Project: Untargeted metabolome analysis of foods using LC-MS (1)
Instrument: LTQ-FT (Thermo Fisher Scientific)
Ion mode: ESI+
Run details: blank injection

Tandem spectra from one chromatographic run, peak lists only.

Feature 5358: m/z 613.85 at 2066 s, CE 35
-----
373.22 / 100
509.26 / 52
515.12 / 30
573.34 / 77
586.84 / 41
596.19 / 43
-----

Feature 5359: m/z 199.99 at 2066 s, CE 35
-----
69.09 / 2
82.81 / 4
95.08 / 3
107.90 / 3
128.09 / 2
158.90 / 100
165.92 / 3
181.09 / 4
182.04 / 8
-----

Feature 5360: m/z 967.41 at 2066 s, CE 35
-----
438.24 / 100
-----

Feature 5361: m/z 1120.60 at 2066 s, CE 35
-----
317.13 / 17
746.16 / 16
766.28 / 9
914.10 / 19
939.84 / 12
990.14 / 100
1076.38 / 26
-----

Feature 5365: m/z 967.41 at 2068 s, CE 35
-----
387.51 / 35
394.30 / 76
572.15 / 27
857.61 / 37
920.95 / 100
-----

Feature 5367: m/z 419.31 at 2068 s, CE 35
-----
274.91 / 37
292.98 / 10
315.44 / 14
327.12 / 13
368.97 / 13
378.22 / 100
379.40 / 12
400.32 / 8
402.40 / 16
414.65 / 5
-----

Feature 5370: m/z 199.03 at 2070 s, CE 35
-----
81.05 / 16
95.05 / 17
96.09 / 44
96.73 / 24
106.84 / 14
107.97 / 28
110.83 / 32
121.16 / 37
157.99 / 100
163.06 / 19
-----

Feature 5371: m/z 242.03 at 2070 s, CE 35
-----
111.90 / 9
200.12 / 48
201.04 / 100
209.99 / 24
223.22 / 10
-----

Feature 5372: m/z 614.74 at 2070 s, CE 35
-----
322.37 / 38
507.55 / 26
578.29 / 26
594.75 / 100
-----

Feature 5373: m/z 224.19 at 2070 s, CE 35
-----
123.82 / 3
125.07 / 5
157.83 / 2
178.12 / 7
182.86 / 100
200.99 / 11
207.09 / 58
-----

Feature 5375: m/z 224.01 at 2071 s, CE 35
-----
180.91 / 10
181.99 / 15
182.99 / 100
200.88 / 18
204.04 / 5
206.60 / 39
207.26 / 36
208.26 / 13
-----

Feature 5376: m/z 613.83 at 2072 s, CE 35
-----
182.05 / 69
362.09 / 31
529.91 / 70
550.13 / 39
551.85 / 100
577.89 / 56
585.66 / 15
596.97 / 75
605.30 / 98
613.74 / 39
-----

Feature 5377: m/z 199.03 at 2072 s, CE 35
-----
94.53 / 12
96.32 / 12
96.97 / 41
107.10 / 13
111.00 / 23
121.07 / 20
139.06 / 16
143.25 / 15
158.01 / 100
181.02 / 44
-----

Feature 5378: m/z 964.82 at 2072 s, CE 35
-----
261.98 / 22
682.58 / 39
776.32 / 22
943.61 / 100
-----

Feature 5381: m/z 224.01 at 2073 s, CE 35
-----
95.01 / 3
110.79 / 4
180.06 / 5
182.01 / 5
182.97 / 100
196.17 / 8
200.40 / 7
203.36 / 3
205.66 / 14
206.99 / 71
-----

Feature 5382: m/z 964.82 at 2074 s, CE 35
-----
466.01 / 96
715.22 / 100
873.64 / 30
895.41 / 77
937.74 / 30
947.80 / 85
-----

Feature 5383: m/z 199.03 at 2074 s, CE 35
-----
82.86 / 34
95.08 / 16
96.98 / 36
107.04 / 18
110.90 / 33
121.00 / 21
128.08 / 16
157.95 / 100
162.97 / 19
181.01 / 34
-----

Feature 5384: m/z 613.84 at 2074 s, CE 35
-----
577.63 / 100
-----

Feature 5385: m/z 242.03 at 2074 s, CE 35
-----
155.50 / 25
200.97 / 100
216.53 / 6
225.23 / 18
-----

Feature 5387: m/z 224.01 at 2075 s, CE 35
-----
156.86 / 2
180.17 / 7
182.94 / 100
200.59 / 3
206.39 / 10
207.10 / 19
-----

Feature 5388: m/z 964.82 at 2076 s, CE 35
-----
718.55 / 22
937.93 / 100
-----

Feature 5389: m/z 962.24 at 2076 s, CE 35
-----
311.83 / 72
374.08 / 58
835.27 / 100
-----

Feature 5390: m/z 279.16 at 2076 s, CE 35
-----
148.98 / 7
166.96 / 7
183.01 / 3
204.81 / 100
223.38 / 3
232.94 / 5
237.72 / 5
243.14 / 5
260.85 / 9
-----

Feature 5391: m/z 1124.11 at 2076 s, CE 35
-----
1105.63 / 100
-----

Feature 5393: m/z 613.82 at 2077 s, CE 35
-----
557.11 / 22
586.52 / 24
605.90 / 100
613.73 / 26
-----

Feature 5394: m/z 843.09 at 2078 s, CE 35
-----
365.67 / 41
730.97 / 100
759.25 / 60
824.87 / 88
-----

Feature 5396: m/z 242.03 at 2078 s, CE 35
-----
135.11 / 10
196.33 / 15
200.88 / 100
210.06 / 8
225.04 / 11
-----

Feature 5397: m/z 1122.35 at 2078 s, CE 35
-----
553.03 / 13
779.12 / 9
877.98 / 32
890.18 / 100
990.04 / 88
1028.54 / 25
1103.41 / 13
1122.11 / 46
-----

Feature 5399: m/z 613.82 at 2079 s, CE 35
-----
279.00 / 53
301.25 / 26
483.23 / 26
515.10 / 100
515.98 / 14
549.39 / 35
577.59 / 23
583.37 / 28
596.52 / 39
-----

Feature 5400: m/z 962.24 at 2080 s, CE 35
-----
682.62 / 87
923.63 / 100
-----

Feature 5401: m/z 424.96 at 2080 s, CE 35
-----
202.05 / 37
307.67 / 38
329.04 / 28
338.04 / 46
356.85 / 28
388.96 / 43
406.87 / 100
407.57 / 81
415.83 / 39
419.61 / 35
-----

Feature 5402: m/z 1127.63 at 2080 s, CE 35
-----
321.26 / 27
555.90 / 100
1118.91 / 93
-----

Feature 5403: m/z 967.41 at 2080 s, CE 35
-----
578.78 / 100
-----

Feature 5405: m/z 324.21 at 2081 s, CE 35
-----
212.12 / 2
268.21 / 100
-----

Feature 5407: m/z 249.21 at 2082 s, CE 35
-----
115.05 / 20
172.96 / 100
174.77 / 22
176.86 / 13
-----

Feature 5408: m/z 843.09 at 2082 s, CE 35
-----
645.36 / 39
762.54 / 39
797.08 / 46
807.41 / 26
833.61 / 100
-----

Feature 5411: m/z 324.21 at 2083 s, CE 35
-----
212.09 / 2
268.12 / 100
-----

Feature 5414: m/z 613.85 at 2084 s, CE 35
-----
490.57 / 41
509.85 / 51
535.06 / 43
583.20 / 96
592.56 / 72
595.57 / 100
-----

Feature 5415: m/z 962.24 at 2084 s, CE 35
-----
316.96 / 100
-----

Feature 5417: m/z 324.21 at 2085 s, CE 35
-----
212.09 / 2
268.15 / 100
-----

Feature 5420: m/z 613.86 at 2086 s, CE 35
-----
258.74 / 20
371.22 / 30
550.27 / 60
553.13 / 37
568.44 / 26
577.83 / 56
595.49 / 26
596.24 / 37
604.67 / 100
607.55 / 15
-----

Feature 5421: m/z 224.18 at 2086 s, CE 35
-----
125.95 / 4
165.71 / 2
178.09 / 3
180.16 / 4
181.69 / 10
182.81 / 100
200.85 / 11
205.78 / 4
207.05 / 78
-----

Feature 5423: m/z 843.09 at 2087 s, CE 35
-----
770.62 / 100
824.72 / 59
-----

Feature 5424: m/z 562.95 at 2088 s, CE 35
-----
267.39 / 73
321.75 / 88
342.26 / 44
423.58 / 42
446.23 / 55
521.29 / 100
539.10 / 45
-----

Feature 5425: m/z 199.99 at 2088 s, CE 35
-----
111.01 / 3
111.90 / 4
121.03 / 3
122.03 / 6
158.90 / 100
176.82 / 3
179.37 / 2
181.93 / 14
-----

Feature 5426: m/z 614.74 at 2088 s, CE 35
-----
260.01 / 47
433.20 / 20
460.17 / 47
547.88 / 55
558.61 / 43
568.74 / 33
585.58 / 30
596.30 / 100
605.22 / 14
614.86 / 46
-----

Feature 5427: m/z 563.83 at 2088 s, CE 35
-----
266.00 / 46
307.06 / 52
428.11 / 100
433.11 / 60
472.87 / 64
516.62 / 23
522.99 / 76
546.15 / 85
554.81 / 61
-----

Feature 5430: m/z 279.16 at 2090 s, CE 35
-----
148.99 / 14
166.91 / 12
197.17 / 2
204.84 / 100
237.33 / 3
243.02 / 5
251.12 / 4
261.27 / 3
-----

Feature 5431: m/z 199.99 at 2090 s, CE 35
-----
83.15 / 4
86.14 / 3
97.07 / 3
128.14 / 2
144.02 / 6
158.87 / 100
164.04 / 8
176.65 / 15
181.94 / 20
190.61 / 9
-----

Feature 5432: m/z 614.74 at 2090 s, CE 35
-----
254.64 / 37
265.20 / 86
364.06 / 42
374.25 / 69
524.75 / 52
539.65 / 100
-----

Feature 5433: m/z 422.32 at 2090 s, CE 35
-----
323.28 / 8
332.99 / 4
391.07 / 100
412.85 / 7
-----

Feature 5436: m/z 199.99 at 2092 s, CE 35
-----
69.99 / 2
156.01 / 3
157.85 / 5
158.89 / 100
-----

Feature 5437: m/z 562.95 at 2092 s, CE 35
-----
437.03 / 43
450.02 / 18
474.08 / 30
499.27 / 35
503.27 / 39
515.92 / 86
517.20 / 52
543.33 / 100
544.39 / 17
545.02 / 47
-----

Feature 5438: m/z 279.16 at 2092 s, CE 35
-----
105.06 / 3
149.13 / 15
166.88 / 20
204.36 / 43
205.03 / 100
223.11 / 3
231.18 / 4
235.09 / 3
236.92 / 8
260.90 / 4
-----

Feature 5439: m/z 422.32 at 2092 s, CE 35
-----
228.06 / 9
264.37 / 10
295.00 / 8
302.73 / 22
376.33 / 9
379.38 / 9
391.18 / 100
404.00 / 40
407.40 / 20
412.80 / 16
-----

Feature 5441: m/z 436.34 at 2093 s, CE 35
-----
172.25 / 24
339.72 / 12
374.50 / 38
390.18 / 69
391.12 / 100
419.11 / 39
-----

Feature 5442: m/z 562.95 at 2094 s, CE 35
-----
289.62 / 28
450.88 / 90
453.11 / 100
464.39 / 52
527.27 / 61
544.39 / 19
-----

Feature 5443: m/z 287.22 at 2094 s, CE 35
-----
107.19 / 22
174.84 / 14
199.05 / 19
223.23 / 37
225.14 / 24
244.10 / 12
245.79 / 9
269.13 / 100
271.82 / 53
-----

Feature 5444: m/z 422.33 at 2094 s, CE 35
-----
229.54 / 31
241.44 / 10
355.23 / 5
358.92 / 17
363.32 / 4
388.01 / 15
391.09 / 100
394.78 / 18
404.29 / 18
-----

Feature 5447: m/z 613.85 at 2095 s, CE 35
-----
271.00 / 21
358.29 / 64
515.71 / 44
554.89 / 32
556.08 / 31
573.07 / 47
577.30 / 100
577.96 / 46
595.94 / 35
605.83 / 28
-----
